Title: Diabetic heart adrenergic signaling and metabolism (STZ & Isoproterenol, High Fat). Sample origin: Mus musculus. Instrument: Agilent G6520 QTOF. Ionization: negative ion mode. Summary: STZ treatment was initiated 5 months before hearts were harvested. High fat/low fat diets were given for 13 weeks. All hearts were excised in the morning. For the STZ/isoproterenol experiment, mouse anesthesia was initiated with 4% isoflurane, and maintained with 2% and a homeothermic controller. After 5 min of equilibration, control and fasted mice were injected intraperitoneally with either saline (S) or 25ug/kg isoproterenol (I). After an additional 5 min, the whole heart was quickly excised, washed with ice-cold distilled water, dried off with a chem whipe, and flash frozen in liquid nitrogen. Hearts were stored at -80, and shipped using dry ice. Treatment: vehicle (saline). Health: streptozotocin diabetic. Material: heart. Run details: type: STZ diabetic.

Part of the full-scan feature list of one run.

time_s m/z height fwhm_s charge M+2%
1914 878.558 1.3e3 118 - -
1914 1024.326 1.1e3 41 - -
1914 781.468 1.1e3 30 - -
1915 745.454 1.6e3 109 - -
1915 852.532 8.8e2 69 - -
1916 1025.323 1.1e3 43 - -
1916 738.453 9.7e2 33 - -
1917 257.909 1.3e3 9 - -
1918 753.445 1.1e3 56 - -
1919 247.035 9.6e2 16 - -
1919 284.251 9.5e2 27 - -
1919 329.234 8.4e2 17 - -
1921 766.498 1.1e3 12 - -
1921 479.159 8.2e2 24 - -
1922 711.913 8.4e2 59 - -
1923 750.496 4.1e3 116 - -
1923 303.219 9.3e2 8 - -
1923 876.573 8.2e2 95 - -
1924 781.471 1.2e3 6 - -
1924 208.059 8.8e2 43 - -
1924 727.503 8.3e2 17 - -
1925 670.555 9.8e2 56 - -
1925 232.907 8.3e2 15 - -
1926 756.463 9.0e2 50 - -
1927 116.955 1.1e3 27 - -
1927 1023.323 1.1e3 15 - -
1927 834.513 9.8e2 22 - -
1927 391.269 8.2e2 10 - -
1928 841.544 1.8e3 115 - -
1929 782.471 9.6e2 62 1 -
1929 275.093 8.7e2 83 - -
1930 753.456 1.2e3 21 - -
1930 303.217 1.2e3 46 - -
1931 899.534 2.1e3 70 1 -
1931 751.496 1.5e3 66 - -
1932 465.108 1.2e3 20 - -
1933 781.464 1.1e3 20 - -
1933 593.545 9.4e2 101 - -
1934 839.529 9.0e2 34 - -
1935 825.519 9.4e2 41 - -
1936 897.571 1.7e3 93 - -
1937 781.471 1.0e3 47 - -
1938 900.544 1.2e3 8 - -
1940 791.515 8.5e2 7 - -
1942 232.988 9.2e2 45 - -
1943 247.032 1.2e3 26 - -
1946 873.561 1.1e3 31 - -
1947 755.474 1.5e3 24 - -
1950 592.543 2.0e3 149 - -
1950 465.107 9.2e2 13 - -
1950 762.492 8.3e2 28 - -
1951 211.067 1.7e3 60 - -
1951 603.936 1.1e3 168 - -
1953 700.484 1.5e3 46 1 -
1954 825.521 1.3e3 57 - -
1954 176.033 1.3e3 7 - -
1956 809.543 1.3e3 22 - -
1957 443.116 1.1e3 17 - -
1961 656.540 1.2e3 12 - -
1962 880.547 1.1e3 72 - -
1963 784.553 4.6e3 63 - -
1964 727.501 1.7e3 73 - -
1964 684.571 9.9e2 98 - -
1964 465.110 9.0e2 11 - -
1964 123.999 8.7e2 62 - -
1965 848.552 4.7e3 86 - -
1966 758.484 1.6e3 62 - -
1966 753.486 8.6e2 12 - -
1967 422.211 8.2e2 83 - -
1968 816.544 3.5e3 67 1 -
1968 700.488 1.5e3 44 - -
1969 849.549 1.6e3 42 1 -
1969 465.104 1.0e3 15 - -
1969 755.500 9.9e2 6 1 -
1971 878.541 1.1e3 24 - -
1972 721.451 2.2e3 54 - -
1972 329.235 1.4e3 73 1 -
1972 726.495 4.7e3 70 - -
1972 914.551 9.0e2 69 1 -
1973 699.468 3.7e3 213 - -
1973 759.483 9.6e2 42 - -
1973 257.910 8.5e2 144 - -
1974 592.343 8.8e2 22 - -
1975 770.539 2.0e3 71 - -
1975 754.508 1.6e3 70 - -
1975 840.519 1.3e3 52 1 -
1975 285.085 1.0e3 33 - -
1976 823.536 2.9e3 68 - -
1977 761.501 3.3e3 98 - -
1978 443.111 1.4e3 160 - -
1979 612.488 8.7e2 87 - -
1980 785.555 2.4e3 65 - -
1980 752.500 1.5e3 71 - -
1981 771.542 1.1e3 33 - -
1982 824.521 2.4e3 88 - -
1984 700.492 1.6e3 45 - -
1984 913.548 1.6e3 60 - -
1984 208.058 8.5e2 43 - -
1985 849.538 1.6e3 19 - -
1985 1159.952 9.7e2 308 - -
1986 233.033 1.3e3 46 - -
1987 442.112 9.9e2 7 - -
1989 592.335 8.4e2 10 - -
1991 208.061 8.2e2 7 - -
1992 842.522 1.2e3 134 - -
1992 728.515 8.5e2 48 - -
1993 817.546 1.5e3 24 - -
1993 867.529 1.0e3 41 - -
1994 762.499 1.3e3 112 - -
1994 465.105 1.2e3 22 - -
1995 211.069 1.3e3 6 - -
1995 772.499 9.3e2 8 - -
1996 854.557 9.3e2 100 1 43
1997 908.571 1.2e3 62 - -
1998 136.927 9.5e2 26 - -
2000 653.447 1.7e3 13 - -
2000 882.548 9.6e2 77 - -
2001 247.032 1.3e3 82 - -
2002 724.501 1.7e3 7 - -
2002 232.988 9.4e2 37 - -
2004 866.528 1.9e3 61 - -
2004 849.516 1.2e3 21 - -
2005 285.085 1.1e3 7 - -
2005 700.507 1.0e3 25 - -
2007 864.538 1.8e3 58 1 -
2008 702.470 1.7e3 69 - -
2008 247.030 1.3e3 11 - -
2008 465.110 1.1e3 37 - -
2008 637.183 1.0e3 75 - -
2008 804.545 1.0e3 71 1 -
2008 834.516 9.3e2 47 - -
2008 746.483 9.1e2 52 - -
2009 727.498 1.2e3 8 - -
2009 863.533 1.1e3 62 - -
2010 906.584 8.3e2 64 - -
2011 703.467 1.8e3 67 - -
2011 850.488 9.8e2 17 - -
2012 325.017 1.0e3 29 - -
2013 676.484 9.5e2 11 - -
2015 1159.950 9.2e2 49 - -
2015 818.529 8.6e2 8 - -
2016 701.467 3.5e3 71 - -
2017 675.484 1.9e3 24 - -
2017 778.537 9.8e2 21 - -
2019 885.518 2.5e3 73 - -
2020 837.517 1.6e3 81 - -
2020 232.911 1.2e3 38 - -
2021 821.547 2.2e3 16 - -
2021 289.044 1.1e3 137 1 -
2022 752.502 1.1e3 90 - -
2023 329.235 1.2e3 54 - -
2024 776.525 9.6e2 39 - -
2024 120.030 9.2e2 108 - -
2024 772.503 9.0e2 51 - -
2026 704.469 8.9e2 32 - -
2027 849.491 1.5e3 21 - -
2029 886.520 1.5e3 60 - -
2030 824.517 8.7e2 31 - -
2031 868.547 9.6e2 26 1 -
2033 700.513 9.4e2 50 - -
2034 814.513 1.0e3 43 - -
2035 256.222 1.4e3 71 - -
2035 232.909 1.1e3 19 - -
2036 391.271 8.6e2 13 - -
2037 285.083 9.9e2 57 - -
2039 894.585 1.7e3 81 - -
2039 750.522 1.2e3 19 - -
2039 141.007 8.4e2 29 - -
2040 282.238 8.9e2 21 - -
2041 873.566 1.2e3 50 - -
2041 519.093 1.1e3 11 - -
2042 197.796 9.4e2 66 - -
2044 289.042 1.0e3 19 - -
2044 465.105 9.1e2 8 - -
2046 422.210 1.0e3 81 - -
2046 866.537 9.5e2 14 1 -
2047 391.265 8.8e2 10 - -
2048 285.084 1.1e3 15 - -
2049 465.114 8.8e2 14 - -
2050 683.561 1.0e3 10 - -
2050 248.957 1.0e3 8 - -
2051 391.272 8.5e2 12 - -
2052 289.044 1.1e3 17 - -
2057 851.479 1.0e3 40 - -
2058 847.573 1.1e3 17 - -
2058 749.513 1.1e3 7 - -
2058 895.588 1.1e3 73 - -
2059 874.500 8.2e2 13 - -
2065 285.083 1.1e3 19 - -
2066 995.975 8.8e2 73 - -
2068 232.910 8.8e2 20 - -
2068 603.937 8.8e2 24 - -
2069 391.268 9.2e2 19 - -
2070 820.547 1.1e3 15 - -
2073 847.563 9.3e2 15 - -
2074 289.045 1.1e3 13 - -
2077 233.030 9.6e2 18 - -
2082 211.067 1.4e3 85 - -
